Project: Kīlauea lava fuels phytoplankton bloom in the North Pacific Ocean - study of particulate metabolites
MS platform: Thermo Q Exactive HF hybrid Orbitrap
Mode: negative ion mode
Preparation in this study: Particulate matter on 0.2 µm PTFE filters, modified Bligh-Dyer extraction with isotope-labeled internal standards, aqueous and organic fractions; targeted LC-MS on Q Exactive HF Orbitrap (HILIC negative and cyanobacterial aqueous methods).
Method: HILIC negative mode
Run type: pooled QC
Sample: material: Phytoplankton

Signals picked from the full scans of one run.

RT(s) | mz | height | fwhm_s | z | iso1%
429 | 215.129 | 1.9e5 | 10 | - | -
430 | 310.902 | 2.2e5 | 13 | - | -
430 | 109.040 | 8.2e4 | 10 | - | -
430 | 252.884 | 5.4e4 | 8 | - | -
431 | 161.045 | 1.3e5 | 12 | - | -
431 | 61.017 | 1.3e5 | 5 | - | -
431 | 102.988 | 1.0e5 | 16 | - | -
431 | 265.148 | 7.0e4 | 11 | - | -
431 | 101.023 | 6.7e4 | 12 | - | -
431 | 288.909 | 6.2e4 | 8 | - | -
432 | 170.082 | 8.3e4 | 22 | - | -
432 | 233.924 | 8.2e4 | 16 | - | -
433 | 60.869 | 2.6e5 | 6 | - | -
433 | 60.974 | 9.8e4 | 22 | - | -
433 | 132.867 | 6.3e4 | 25 | - | -
433 | 212.834 | 6.2e4 | 5 | - | -
433 | 196.903 | 4.8e4 | 8 | - | -
434 | 174.954 | 2.2e5 | 33 | - | -
434 | 214.081 | 2.1e5 | 20 | - | -
434 | 119.034 | 1.5e5 | 8 | - | -
434 | 160.061 | 1.2e5 | 7 | - | -
434 | 72.992 | 1.1e5 | 13 | - | -
434 | 156.996 | 9.0e4 | 30 | - | -
434 | 95.975 | 5.8e4 | 8 | - | -
435 | 61.007 | 7.2e4 | 5 | - | -
435 | 313.932 | 6.6e4 | 14 | - | -
436 | 107.035 | 2.2e5 | 5 | - | -
436 | 60.869 | 3.5e5 | 7 | - | -
436 | 376.934 | 1.1e5 | 6 | - | -
436 | 214.833 | 7.9e4 | 20 | - | -
437 | 128.993 | 2.2e5 | 13 | - | -
438 | 95.983 | 3.4e5 | 10 | - | -
438 | 298.957 | 2.3e5 | 8 | - | -
438 | 125.990 | 1.4e5 | 14 | - | -
438 | 122.975 | 8.5e4 | 13 | - | -
440 | 140.071 | 1.0e5 | 67 | - | -
440 | 108.986 | 9.3e4 | 12 | - | -
441 | 61.009 | 1.3e5 | 30 | - | -
441 | 137.027 | 8.5e4 | 33 | - | -
442 | 336.080 | 1.1e5 | 11 | - | -
444 | 180.052 | 1.3e5 | 28 | - | -
444 | 228.070 | 1.2e5 | 20 | - | -
445 | 302.001 | 2.8e5 | 12 | - | -
445 | 214.080 | 2.8e5 | 53 | - | -
445 | 131.083 | 2.6e5 | 21 | - | -
445 | 78.966 | 2.1e5 | 67 | - | -
445 | 199.170 | 9.7e4 | 32 | - | -
445 | 157.012 | 7.4e4 | 18 | - | -
445 | 135.029 | 6.5e4 | 11 | - | -
445 | 61.017 | 2.1e5 | 12 | - | -
445 | 105.935 | 1.4e5 | 52 | - | -
445 | 428.837 | 1.0e5 | 35 | - | -
445 | 116.949 | 7.6e4 | 13 | - | -
446 | 178.072 | 2.6e5 | 16 | - | -
446 | 77.968 | 2.3e5 | 145 | - | -
447 | 61.036 | 2.3e5 | 38 | - | -
447 | 96.984 | 1.7e5 | 54 | - | -
447 | 125.899 | 1.7e5 | 48 | - | -
447 | 227.708 | 1.5e5 | 55 | - | -
447 | 115.039 | 8.2e4 | 15 | - | -
448 | 99.925 | 8.4e4 | 5 | - | -
449 | 156.996 | 7.6e4 | 9 | - | -
450 | 83.024 | 3.5e5 | 7 | - | -
450 | 346.872 | 2.1e5 | 66 | - | -
450 | 109.040 | 2.0e5 | 15 | - | -
450 | 325.028 | 1.1e5 | 15 | - | -
450 | 381.305 | 7.4e4 | 7 | - | -
451 | 60.974 | 1.3e5 | 28 | - | -
451 | 60.979 | 1.2e5 | 27 | - | -
451 | 144.029 | 9.6e4 | 7 | - | -
452 | 283.630 | 9.0e4 | 104 | - | -
452 | 98.024 | 6.8e4 | 12 | - | -
454 | 312.982 | 1.3e5 | 8 | - | -
454 | 266.090 | 1.1e5 | 16 | - | -
454 | 171.138 | 9.3e4 | 20 | - | -
455 | 109.005 | 3.3e5 | 10 | - | -
455 | 205.159 | 3.2e5 | 189 | - | -
455 | 227.201 | 1.3e5 | 22 | - | -
455 | 411.090 | 1.0e5 | 23 | - | -
456 | 116.949 | 7.4e4 | 8 | - | -
456 | 212.873 | 6.9e4 | 14 | - | -
457 | 155.001 | 1.4e5 | 14 | - | -
457 | 61.027 | 2.3e5 | 44 | - | -
457 | 212.938 | 1.1e5 | 45 | - | -
459 | 268.071 | 1.9e5 | 48 | - | -
459 | 60.957 | 1.8e5 | 7 | - | -
459 | 122.975 | 8.5e4 | 21 | - | -
459 | 136.957 | 8.4e4 | 11 | - | -
462 | 298.957 | 2.4e5 | 24 | - | -
462 | 376.935 | 2.1e5 | 21 | - | -
462 | 300.963 | 6.9e4 | 7 | - | -
464 | 99.925 | 7.7e4 | 8 | - | -
464 | 212.872 | 7.2e4 | 7 | - | -
465 | 96.959 | 3.0e5 | 62 | - | -
466 | 267.074 | 2.8e5 | 20 | - | -
466 | 60.957 | 2.2e5 | 8 | - | -
466 | 214.833 | 1.0e5 | 17 | - | -
467 | 195.905 | 1.4e5 | 38 | - | -
469 | 228.070 | 1.0e5 | 26 | - | -
471 | 61.027 | 1.9e5 | 8 | - | -
471 | 134.981 | 8.5e4 | 11 | - | -
471 | 235.954 | 1.2e5 | 26 | - | -
471 | 72.992 | 1.2e5 | 50 | - | -
472 | 212.834 | 7.2e4 | 24 | - | -
473 | 61.017 | 1.9e5 | 6 | - | -
473 | 203.082 | 1.8e5 | 18 | - | -
473 | 426.839 | 8.7e4 | 11 | - | -
473 | 117.040 | 8.5e4 | 7 | - | -
474 | 87.008 | 6.9e4 | 6 | - | -
475 | 134.960 | 3.2e5 | 56 | - | -
475 | 60.974 | 1.6e5 | 54 | - | -
475 | 61.009 | 1.5e5 | 15 | - | -
475 | 227.710 | 1.1e5 | 18 | - | -
475 | 136.957 | 6.0e4 | 9 | - | -
476 | 116.933 | 2.8e5 | 83 | - | -
476 | 136.039 | 1.3e5 | 15 | - | -
477 | 60.957 | 1.7e5 | 5 | - | -
477 | 265.148 | 6.2e4 | 14 | - | -
478 | 235.954 | 1.1e5 | 12 | - | -
478 | 146.045 | 1.1e5 | 13 | - | -
478 | 137.027 | 8.8e4 | 7 | - | -
479 | 214.081 | 2.9e5 | 17 | - | -
479 | 141.001 | 1.8e5 | 80 | - | -
479 | 227.706 | 1.3e5 | 23 | - | -
479 | 286.913 | 9.2e4 | 9 | - | -
480 | 61.002 | 2.9e5 | 6 | - | -
480 | 292.892 | 1.6e5 | 33 | - | -
480 | 61.004 | 1.2e5 | 7 | - | -
480 | 310.903 | 1.1e5 | 33 | - | -
480 | 192.911 | 6.5e4 | 6 | - | -
481 | 232.925 | 3.4e5 | 37 | - | -
481 | 155.946 | 2.6e5 | 38 | - | -
481 | 174.954 | 2.2e5 | 34 | - | -
481 | 272.884 | 1.3e5 | 33 | - | -
481 | 157.012 | 8.9e4 | 11 | - | -
481 | 227.201 | 6.3e4 | 7 | - | -
482 | 208.934 | 3.2e5 | 34 | - | -
482 | 109.040 | 1.6e5 | 8 | - | -
483 | 210.932 | 1.2e5 | 38 | - | -
483 | 136.936 | 1.1e5 | 11 | - | -
483 | 224.045 | 7.1e4 | 9 | - | -
483 | 60.869 | 2.5e5 | 7 | - | -
483 | 156.943 | 1.9e5 | 17 | - | -
483 | 154.087 | 6.5e4 | 6 | - | -
483 | 129.091 | 5.8e4 | 11 | - | -
484 | 102.055 | 1.5e5 | 59 | - | -
484 | 161.045 | 7.2e4 | 7 | - | -
485 | 293.177 | 7.9e4 | 21 | - | -
485 | 156.996 | 7.7e4 | 7 | - | -
485 | 99.925 | 7.0e4 | 10 | - | -
486 | 171.138 | 9.1e4 | 20 | - | -
487 | 348.870 | 1.8e5 | 32 | - | -
487 | 148.961 | 1.3e5 | 32 | - | -
487 | 61.017 | 1.3e5 | 7 | - | -
487 | 133.984 | 7.4e4 | 18 | - | -
488 | 132.983 | 2.8e5 | 37 | - | -
488 | 61.036 | 1.2e5 | 9 | - | -
489 | 60.967 | 1.5e5 | 8 | - | -
489 | 89.023 | 1.2e5 | 62 | - | -
489 | 212.873 | 6.4e4 | 12 | - | -
491 | 214.080 | 2.9e5 | 71 | - | -
491 | 111.019 | 8.6e4 | 21 | - | -
491 | 190.975 | 8.1e4 | 16 | - | -
492 | 242.078 | 1.4e5 | 12 | - | -
493 | 331.862 | 1.0e5 | 10 | - | -
494 | 201.990 | 1.5e5 | 7 | - | -
494 | 260.781 | 9.0e4 | 9 | - | -
494 | 227.201 | 6.7e4 | 11 | - | -
496 | 61.010 | 1.3e5 | 25 | - | -
496 | 199.993 | 1.3e5 | 6 | - | -
496 | 258.783 | 1.0e5 | 11 | - | -
497 | 171.847 | 2.6e5 | 56 | - | -
498 | 61.027 | 1.8e5 | 14 | - | -
499 | 138.019 | 1.1e5 | 45 | - | -
499 | 60.979 | 9.2e4 | 6 | - | -
501 | 60.869 | 2.9e5 | 5 | - | -
501 | 219.898 | 1.5e5 | 22 | - | -
502 | 227.704 | 1.4e5 | 7 | - | -
503 | 133.015 | 3.0e5 | 12 | - | -
503 | 223.894 | 1.8e5 | 23 | - | -
503 | 101.023 | 1.7e5 | 17 | - | -
503 | 308.677 | 7.9e4 | 8 | - | -
504 | 60.870 | 3.3e5 | 5 | - | -
504 | 517.695 | 2.3e5 | 8 | - | -
504 | 558.764 | 2.1e5 | 12 | - | -
504 | 519.693 | 1.4e5 | 8 | - | -
504 | 190.022 | 1.3e5 | 7 | - | -
504 | 60.980 | 1.2e5 | 8 | - | -
504 | 80.729 | 9.5e4 | 4 | - | -
504 | 160.097 | 2.9e5 | 15 | - | -
505 | 107.035 | 1.8e5 | 8 | - | -
505 | 307.678 | 1.8e5 | 30 | - | -
505 | 109.040 | 1.4e5 | 11 | - | -
505 | 540.771 | 1.4e5 | 8 | - | -
505 | 515.697 | 1.2e5 | 7 | - | -
505 | 178.848 | 9.7e4 | 9 | - | -
506 | 255.882 | 2.7e5 | 25 | - | -
506 | 556.766 | 2.2e5 | 11 | - | -
506 | 415.787 | 1.7e5 | 13 | - | -
506 | 218.896 | 1.5e5 | 21 | - | -
506 | 413.788 | 1.5e5 | 10 | - | -
506 | 358.856 | 1.5e5 | 26 | - | -
506 | 151.045 | 1.4e5 | 12 | - | -
506 | 554.767 | 1.3e5 | 11 | - | -
506 | 473.827 | 1.2e5 | 5 | - | -
506 | 283.130 | 1.2e5 | 5 | - | -
508 | 356.859 | 2.2e5 | 7 | - | -
508 | 376.867 | 1.9e5 | 28 | - | -
508 | 227.708 | 1.7e5 | 5 | - | -
508 | 331.862 | 9.6e4 | 12 | - | -
509 | 221.896 | 2.7e5 | 23 | - | -
509 | 61.017 | 2.5e5 | 14 | - | -
509 | 60.966 | 1.6e5 | 13 | - | -
509 | 294.691 | 1.2e5 | 18 | - | -
509 | 364.648 | 9.6e4 | 18 | - | -
509 | 116.071 | 9.5e4 | 4 | - | -
510 | 253.884 | 2.8e5 | 36 | - | -
511 | 256.879 | 2.1e5 | 38 | - | -
511 | 177.869 | 1.9e5 | 31 | - | -
511 | 61.036 | 1.6e5 | 44 | - | -
512 | 128.034 | 3.5e5 | 16 | - | -
513 | 138.906 | 1.3e5 | 38 | - | -
513 | 268.740 | 1.3e5 | 15 | - | -
514 | 61.009 | 1.1e5 | 23 | - | -
514 | 475.825 | 9.2e4 | 9 | - | -
514 | 276.719 | 8.2e4 | 15 | - | -
514 | 304.681 | 2.2e5 | 34 | - | -
514 | 117.040 | 1.2e5 | 30 | - | -
516 | 200.823 | 2.6e5 | 28 | - | -
516 | 181.842 | 1.8e5 | 22 | - | -
516 | 60.979 | 1.6e5 | 6 | - | -
516 | 171.138 | 8.7e4 | 5 | - | -
516 | 141.922 | 7.8e4 | 10 | - | -
517 | 374.869 | 1.6e5 | 32 | - | -
517 | 111.019 | 8.4e4 | 10 | - | -
518 | 60.947 | 2.0e5 | 45 | - | -
518 | 136.908 | 1.4e5 | 30 | - | -
519 | 292.005 | 3.0e5 | 29 | - | -
519 | 280.714 | 2.6e5 | 27 | - | -
520 | 61.002 | 3.3e5 | 6 | - | -
520 | 278.716 | 2.4e5 | 29 | - | -
520 | 179.844 | 2.0e5 | 10 | - | -
520 | 306.678 | 1.8e5 | 56 | - | -
520 | 198.825 | 1.6e5 | 25 | - | -
520 | 202.820 | 1.5e5 | 20 | - | -
520 | 152.995 | 1.2e5 | 4 | - | -
520 | 274.823 | 1.1e5 | 16 | - | -
522 | 210.059 | 2.5e5 | 22 | - | -
522 | 61.027 | 2.0e5 | 22 | - | -
522 | 78.904 | 1.4e5 | 27 | - | -
522 | 124.121 | 1.3e5 | 28 | - | -
523 | 214.080 | 2.9e5 | 51 | - | -
523 | 175.871 | 1.4e5 | 22 | - | -
523 | 179.867 | 1.3e5 | 24 | - | -
525 | 256.086 | 1.6e5 | 67 | - | -
525 | 96.984 | 1.2e5 | 32 | - | -
525 | 308.677 | 7.6e4 | 6 | - | -
526 | 448.557 | 3.1e5 | 17 | - | -
526 | 60.957 | 1.6e5 | 7 | - | -
526 | 138.019 | 8.9e4 | 6 | - | -
527 | 61.017 | 2.4e5 | 7 | - | -
527 | 322.727 | 2.4e5 | 27 | - | -
527 | 60.967 | 1.5e5 | 14 | - | -
527 | 80.902 | 1.5e5 | 41 | - | -
527 | 78.905 | 1.2e5 | 7 | - | -
527 | 324.725 | 1.1e5 | 24 | - | -
527 | 268.072 | 8.5e4 | 7 | - | -
528 | 75.993 | 3.1e5 | 61 | - | -
528 | 450.555 | 1.6e5 | 22 | - | -
528 | 473.827 | 1.1e5 | 13 | - | -
529 | 446.559 | 2.8e5 | 13 | - | -
529 | 444.561 | 1.5e5 | 21 | - | -
529 | 219.898 | 1.1e5 | 6 | - | -
529 | 60.974 | 1.1e5 | 7 | - | -
530 | 81.103 | 1.1e5 | 10 | - | -
530 | 212.018 | 6.1e4 | 4 | - | -
531 | 61.998 | 1.3e5 | 7 | - | -
532 | 109.005 | 9.9e4 | 11 | - | -
532 | 348.707 | 9.4e4 | 8 | - | -
533 | 139.016 | 2.6e5 | 11 | - | -
533 | 258.814 | 1.5e5 | 40 | - | -
533 | 260.812 | 1.2e5 | 20 | - | -
533 | 284.268 | 1.1e5 | 41 | - | -
534 | 302.682 | 3.3e5 | 7 | - | -
534 | 384.643 | 1.4e5 | 14 | - | -
534 | 366.646 | 8.0e4 | 6 | - | -
535 | 320.729 | 1.9e5 | 22 | - | -
535 | 227.708 | 1.4e5 | 26 | - | -
535 | 223.894 | 1.2e5 | 20 | - | -
535 | 61.037 | 9.5e4 | 7 | - | -
536 | 171.138 | 8.8e4 | 32 | - | -
537 | 107.035 | 3.0e5 | 8 | - | -
537 | 109.040 | 2.2e5 | 7 | - | -
537 | 102.055 | 1.0e5 | 28 | - | -
537 | 98.024 | 9.8e4 | 11 | - | -
537 | 283.630 | 7.9e4 | 30 | - | -
538 | 219.898 | 1.1e5 | 7 | - | -
538 | 60.979 | 8.4e4 | 12 | - | -
540 | 144.077 | 1.8e5 | 10 | - | -
540 | 78.966 | 1.2e5 | 26 | - | -
540 | 228.070 | 8.3e4 | 29 | - | -
541 | 61.002 | 3.4e5 | 12 | - | -
541 | 187.083 | 2.1e5 | 9 | - | -
541 | 258.783 | 1.7e5 | 5 | - | -
541 | 218.896 | 1.2e5 | 14 | - | -
541 | 61.017 | 1.1e5 | 26 | - | -
541 | 239.140 | 9.5e4 | 19 | - | -
541 | 196.897 | 5.2e4 | 7 | - | -
542 | 114.055 | 2.1e5 | 12 | - | -
543 | 242.104 | 7.8e4 | 5 | - | -
544 | 233.154 | 5.9e4 | 7 | - | -
544 | 115.039 | 5.7e4 | 28 | - | -
545 | 227.703 | 1.8e5 | 26 | - | -
545 | 269.008 | 1.5e5 | 8 | - | -
545 | 267.010 | 1.2e5 | 8 | - | -
546 | 116.927 | 1.5e5 | 25 | - | -
546 | 117.040 | 1.4e5 | 41 | - | -
546 | 133.984 | 9.9e4 | 20 | - | -
546 | 211.282 | 5.5e4 | 7 | - | -
547 | 102.988 | 2.9e5 | 47 | - | -
548 | 132.983 | 3.5e5 | 27 | - | -
548 | 259.732 | 3.3e5 | 8 | - | -
548 | 125.899 | 2.6e5 | 12 | - | -
548 | 214.081 | 2.1e5 | 12 | - | -
548 | 350.868 | 1.3e5 | 9 | - | -
548 | 121.099 | 1.3e5 | 17 | - | -
548 | 61.036 | 1.1e5 | 15 | - | -
548 | 148.961 | 1.1e5 | 25 | - | -
548 | 261.730 | 1.1e5 | 7 | - | -
548 | 101.023 | 4.3e4 | 7 | - | -
549 | 255.736 | 1.4e5 | 6 | - | -
549 | 127.896 | 1.2e5 | 9 | - | -
549 | 96.968 | 1.0e5 | 7 | - | -
549 | 268.740 | 7.3e4 | 8 | - | -
549 | 258.733 | 6.8e4 | 5 | - | -
549 | 266.741 | 6.1e4 | 9 | - | -
550 | 151.025 | 1.9e5 | 11 | - | -
551 | 215.781 | 2.3e5 | 8 | - | -
551 | 60.957 | 1.4e5 | 22 | - | -
551 | 282.085 | 1.4e5 | 13 | - | -
551 | 165.019 | 1.4e5 | 37 | - | -
551 | 217.779 | 8.2e4 | 5 | - | -
551 | 84.008 | 7.9e4 | 32 | - | -
552 | 109.040 | 3.5e5 | 6 | - | -
552 | 213.784 | 3.3e5 | 8 | - | -
552 | 132.056 | 2.9e5 | 4 | - | -
552 | 91.029 | 2.1e5 | 6 | - | -
552 | 211.786 | 1.7e5 | 8 | - | -
552 | 190.975 | 1.0e5 | 17 | - | -
552 | 227.706 | 1.0e5 | 6 | - | -
552 | 85.028 | 9.9e4 | 23 | - | -
552 | 72.992 | 9.0e4 | 20 | - | -
552 | 79.956 | 7.3e4 | 13 | - | -
552 | 182.810 | 6.2e4 | 10 | - | -
552 | 242.104 | 5.0e4 | 16 | - | -
552 | 134.981 | 1.1e5 | 32 | - | -
552 | 214.783 | 6.1e4 | 6 | - | -
553 | 194.905 | 1.0e5 | 21 | - | -
553 | 155.001 | 6.5e4 | 16 | - | -
553 | 199.170 | 4.7e4 | 6 | - | -
554 | 201.113 | 1.3e5 | 8 | - | -
554 | 60.967 | 1.2e5 | 24 | - | -
554 | 208.940 | 7.0e4 | 9 | - | -
554 | 128.034 | 6.0e4 | 12 | - | -
555 | 138.019 | 8.5e4 | 27 | - | -
555 | 210.938 | 5.5e4 | 18 | - | -
556 | 136.877 | 1.6e5 | 15 | - | -
556 | 61.027 | 1.6e5 | 15 | - | -
556 | 104.985 | 6.2e4 | 17 | - | -
556 | 170.937 | 4.5e4 | 10 | - | -
556 | 137.940 | 4.4e4 | 7 | - | -
557 | 135.894 | 2.1e5 | 44 | - | -
557 | 140.872 | 8.2e4 | 10 | - | -
557 | 130.983 | 5.8e4 | 14 | - | -
558 | 138.874 | 2.0e5 | 15 | - | -
558 | 168.836 | 1.1e5 | 31 | - | -
558 | 89.023 | 9.9e4 | 41 | - | -
558 | 130.956 | 6.1e4 | 14 | - | -
558 | 148.112 | 4.5e4 | 6 | - | -
558 | 103.988 | 4.3e4 | 10 | - | -
559 | 109.040 | 3.2e5 | 4 | - | -
559 | 132.056 | 2.2e5 | 9 | - | -
559 | 150.950 | 1.5e5 | 19 | - | -
559 | 98.024 | 7.3e4 | 11 | - | -
559 | 226.907 | 5.4e4 | 9 | - | -
560 | 173.828 | 1.1e5 | 17 | - | -
561 | 170.833 | 1.5e5 | 19 | - | -
561 | 239.107 | 4.4e4 | 8 | - | -
562 | 60.869 | 2.9e5 | 8 | - | -
562 | 293.176 | 5.6e4 | 47 | - | -
562 | 211.282 | 4.2e4 | 6 | - | -
563 | 218.789 | 3.2e5 | 6 | - | -
563 | 182.930 | 2.0e5 | 6 | - | -
563 | 178.833 | 1.4e5 | 18 | - | -
564 | 214.082 | 1.6e5 | 8 | - | -
564 | 156.911 | 2.4e5 | 29 | - | -
565 | 138.859 | 1.6e5 | 48 | - | -
565 | 60.947 | 1.4e5 | 22 | - | -
565 | 184.894 | 4.9e4 | 23 | - | -
566 | 61.036 | 1.2e5 | 16 | - | -
